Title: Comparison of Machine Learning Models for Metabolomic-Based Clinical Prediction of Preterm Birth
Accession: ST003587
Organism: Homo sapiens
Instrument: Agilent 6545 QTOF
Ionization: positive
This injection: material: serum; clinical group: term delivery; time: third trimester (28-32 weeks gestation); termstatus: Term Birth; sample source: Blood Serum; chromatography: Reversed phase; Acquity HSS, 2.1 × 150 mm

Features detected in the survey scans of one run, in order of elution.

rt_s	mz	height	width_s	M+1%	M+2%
475	443.231	2.2e3	3	28	-
475	442.335	9.3e2	11	-	-
475	227.163	7.8e2	4	-	-
475	513.312	3.2e3	10	49	-
475	295.150	2.5e3	4	16	-
475	491.801	1.6e3	11	-	-
475	447.774	1.2e3	11	-	-
476	488.822	8.6e2	9	-	-
476	466.809	7.4e2	11	-	-
476	469.286	3.0e3	11	48	-
476	315.213	3.6e3	5	15	-
476	309.166	1.3e3	4	-	-
477	359.239	4.3e3	10	17	-
477	633.253	2.4e3	3	30	-
477	179.014	2.9e3	4	30	-
477	302.999	2.8e3	4	14	-
477	150.513	1.6e3	4	21	-
477	158.519	1.3e3	4	-	-
477	339.176	1.0e3	11	-	-
477	171.026	9.5e2	4	-	-
477	125.005	6.7e2	4	-	-
478	258.534	5.5e3	3	27	-
478	238.020	5.2e3	3	30	-
478	328.150	2.7e3	4	23	-
478	180.963	2.6e3	4	-	-
478	178.013	2.5e3	4	27	-
478	347.040	1.9e3	3	43	-
478	162.038	1.2e3	4	36	-
478	236.073	1.1e3	5	-	-
478	459.067	1.1e3	4	30	-
478	239.020	7.7e2	3	-	-
478	150.016	4.0e3	4	-	-
478	219.047	3.6e3	4	-	-
478	129.001	2.0e3	5	-	-
478	180.011	1.2e3	4	-	-
478	319.989	8.0e2	4	-	-
478	312.155	7.1e2	4	-	-
478	249.109	3.7e3	4	-	-
478	224.073	3.0e3	4	12	-
478	425.260	2.2e3	11	15	-
478	175.024	1.0e3	5	-	-
479	321.107	9.5e2	3	35	-
479	292.188	7.4e2	7	-	-
479	367.211	3.4e3	4	-	-
479	303.156	8.8e2	4	-	-
479	325.161	8.3e2	7	-	-
479	385.221	4.9e3	4	16	-
479	212.088	2.2e3	4	20	-
479	225.196	1.4e3	4	-	-
479	423.178	8.3e2	3	-	-
479	413.135	7.8e2	10	-	-
479	379.207	7.2e2	6	-	-
480	286.273	3.0e3	4	15	-
480	402.247	9.3e2	4	-	-
480	249.205	1.0e3	5	-	-
480	172.170	4.5e3	3	12	-
480	439.228	1.2e3	4	25	-
480	425.762	9.7e2	10	-	-
481	294.203	1.5e3	4	19	-
481	403.748	6.8e2	11	-	-
481	333.163	6.7e2	7	-	-
481	205.120	1.4e3	4	-	-
481	251.161	8.8e2	9	-	-
482	277.140	4.9e3	4	14	-
482	255.158	1.8e3	3	-	-
482	96.960	1.1e3	86	-	-
483	265.104	3.9e3	4	-	-
484	247.129	3.8e3	4	14	-
484	132.003	2.4e3	87	-	-
484	381.234	7.9e2	12	42	-
484	397.182	7.1e2	6	-	-
484	225.148	2.2e3	4	18	-
484	309.166	1.1e3	5	-	-
485	223.130	7.8e2	12	-	-
485	275.184	7.1e2	3	-	-
485	125.986	3.6e3	130	-	-
485	147.030	1.1e3	124	-	-
485	332.182	2.3e3	4	26	-
485	289.140	1.5e3	4	-	-
485	249.145	2.8e3	11	-	-
485	209.153	1.2e3	4	-	-
485	261.108	1.1e3	4	-	-
486	461.270	9.4e2	10	-	-
486	307.186	3.7e3	4	-	-
486	353.192	1.9e3	4	18	-
486	311.181	1.3e3	4	-	-
487	349.161	1.8e3	4	-	-
487	178.123	1.5e3	4	-	-
487	199.169	7.5e2	4	-	-
487	308.189	6.8e2	5	-	-
487	232.601	6.7e2	4	-	-
487	212.088	2.2e3	4	25	-
487	417.244	1.4e3	8	-	-
487	402.247	8.0e2	4	-	-
488	281.135	4.8e3	4	14	-
488	385.221	1.7e3	4	-	-
488	330.166	1.5e3	6	24	-
488	425.213	3.6e3	4	17	-
488	267.120	1.1e3	5	-	-
488	347.218	9.9e2	5	-	-
